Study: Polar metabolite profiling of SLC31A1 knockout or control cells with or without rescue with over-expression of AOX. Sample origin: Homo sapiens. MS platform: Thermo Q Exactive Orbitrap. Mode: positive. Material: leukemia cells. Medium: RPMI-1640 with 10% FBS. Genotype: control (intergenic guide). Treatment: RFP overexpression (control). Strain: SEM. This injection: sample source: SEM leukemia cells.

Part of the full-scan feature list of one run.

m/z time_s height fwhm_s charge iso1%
312.092 529 1.6e5 25 - -
143.048 529 1.6e5 13 - -
288.070 529 1.5e5 18 - -
276.998 529 1.4e5 19 - -
214.032 529 1.4e5 18 - -
486.144 529 1.2e5 22 - -
279.090 529 7.0e4 15 - -
456.060 529 6.9e4 9 - -
170.045 529 6.8e4 9 - -
150.065 529 6.6e4 15 - -
72.080 531 3.4e5 7 - -
209.077 531 1.9e5 27 - -
333.102 531 1.8e5 12 - -
258.054 531 1.7e5 35 - -
270.054 531 1.6e5 34 - -
248.035 531 1.5e5 16 - -
430.063 531 1.4e5 19 - -
170.064 531 1.3e5 6 - -
374.129 531 1.2e5 10 - -
390.102 531 1.1e5 35 - -
159.029 531 1.1e5 10 - -
305.049 531 1.1e5 9 - -
470.076 531 1.1e5 12 - -
286.113 531 9.6e4 12 - -
598.098 531 8.5e4 7 - -
271.043 531 8.3e4 30 - -
337.030 531 7.2e4 6 - -
294.101 531 6.9e4 25 - -
83.270 531 5.1e4 10 - -
98.984 532 2.7e5 10 - -
347.096 532 2.4e5 21 - -
92.016 532 2.2e5 12 - -
112.023 532 1.6e5 16 - -
417.068 532 1.6e5 19 - -
137.059 532 1.1e5 12 - -
633.064 532 1.0e5 13 - -
351.055 532 9.9e4 18 - -
416.067 534 3.0e5 33 - -
289.054 534 2.3e5 22 - -
97.026 534 2.0e5 10 - -
435.018 534 1.6e5 9 - -
373.036 534 1.6e5 21 - -
442.117 534 1.5e5 13 - -
584.067 534 1.5e5 9 - -
87.016 534 1.3e5 9 - -
164.056 534 1.3e5 22 - -
398.016 534 1.2e5 15 - -
491.101 534 9.9e4 15 - -
182.045 534 7.3e4 13 - -
291.082 534 6.4e4 7 - -
503.100 534 5.9e4 12 - -
335.091 535 3.4e5 35 - -
247.092 535 3.3e5 10 - -
276.071 535 3.3e5 34 - -
375.039 535 3.3e5 28 - -
185.092 535 3.2e5 9 - -
384.041 535 2.6e5 21 - -
206.066 535 2.1e5 16 - -
275.087 535 1.9e5 31 - -
531.093 535 1.3e5 13 - -
393.081 535 1.2e5 18 - -
316.058 535 1.1e5 19 - -
171.055 535 9.3e4 7 - -
189.087 535 9.3e4 12 - -
186.076 535 7.5e4 21 - -
84.064 535 7.4e4 64 - -
279.049 535 6.1e4 13 - -
327.070 537 1.7e5 35 - -
433.330 537 1.2e5 31 - -
385.073 537 9.3e4 7 - -
229.118 537 8.2e4 12 - -
381.102 537 7.9e4 15 - -
386.092 537 7.8e4 9 - -
508.054 537 7.7e4 10 - -
155.081 537 6.4e4 76 - -
428.138 538 3.3e5 34 - -
339.070 538 3.0e5 43 - -
434.097 538 1.7e5 24 - -
417.066 538 1.2e5 31 - -
395.026 538 7.6e4 15 - -
848.126 539 2.2e5 10 - -
85.052 539 1.9e5 13 - -
460.054 539 1.9e5 35 - -
112.039 539 1.8e5 13 - -
320.060 539 1.3e5 30 - -
789.124 539 1.1e5 7 - -
299.072 539 9.2e4 21 - -
183.029 539 6.6e4 21 - -
179.034 539 6.3e4 24 - -
158.154 541 3.8e5 16 - -
73.790 541 2.6e5 12 - -
551.073 541 1.4e5 16 - -
539.173 541 1.4e5 9 - -
75.031 541 1.2e5 9 - -
158.045 541 8.0e4 19 - -
172.073 541 7.3e4 10 - -
686.091 542 1.7e5 10 - -
253.092 542 1.3e5 22 - -
172.133 542 8.9e4 25 - -
447.073 542 8.8e4 18 - -
